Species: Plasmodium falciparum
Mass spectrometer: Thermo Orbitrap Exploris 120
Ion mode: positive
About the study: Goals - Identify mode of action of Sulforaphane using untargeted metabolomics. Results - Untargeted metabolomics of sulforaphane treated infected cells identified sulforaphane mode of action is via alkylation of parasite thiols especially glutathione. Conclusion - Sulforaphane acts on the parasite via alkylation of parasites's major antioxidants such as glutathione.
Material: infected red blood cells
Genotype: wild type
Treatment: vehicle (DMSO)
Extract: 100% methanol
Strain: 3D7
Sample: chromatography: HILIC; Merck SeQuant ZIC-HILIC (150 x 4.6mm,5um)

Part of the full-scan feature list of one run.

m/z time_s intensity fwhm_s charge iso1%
781.594 256 9.3e5 89 - -
809.654 256 5.0e5 27 - -
620.598 256 4.6e5 44 - -
748.617 256 4.3e5 16 - -
538.163 256 4.2e5 5 - -
601.519 256 3.1e5 6 - -
760.621 257 2.2e6 9 - -
118.086 257 1.3e6 145 - -
774.637 257 1.0e6 73 - -
664.588 257 1.0e6 32 - -
222.112 257 4.2e5 11 - -
733.591 257 3.4e5 9 - -
769.591 257 2.9e5 7 - -
758.606 258 1.1e6 46 - -
734.626 258 7.3e5 99 - -
194.085 258 4.5e5 9 - -
702.563 258 2.9e5 5 - -
195.123 258 2.4e5 6 - -
274.274 259 4.2e5 37 - -
760.682 260 7.2e5 20 - -
90.522 260 6.6e5 26 - -
760.475 260 5.6e5 22 - -
804.638 260 5.5e5 26 - -
90.291 260 4.1e5 28 - -
440.251 260 3.9e5 39 - -
782.604 260 3.8e5 21 - -
145.134 260 3.3e5 13 - -
642.594 261 4.6e5 25 - -
794.606 261 4.5e5 10 - -
771.607 261 4.2e5 23 - -
881.595 261 3.7e5 23 - -
755.577 261 3.2e5 16 - -
313.274 261 3.1e5 8 - -
649.632 262 1.8e6 77 - -
755.542 262 4.3e5 16 - -
186.124 262 3.7e5 30 - -
757.595 262 3.4e5 10 - -
748.529 263 3.8e5 12 - -
680.584 264 2.4e5 11 - -
772.620 265 1.4e6 98 - -
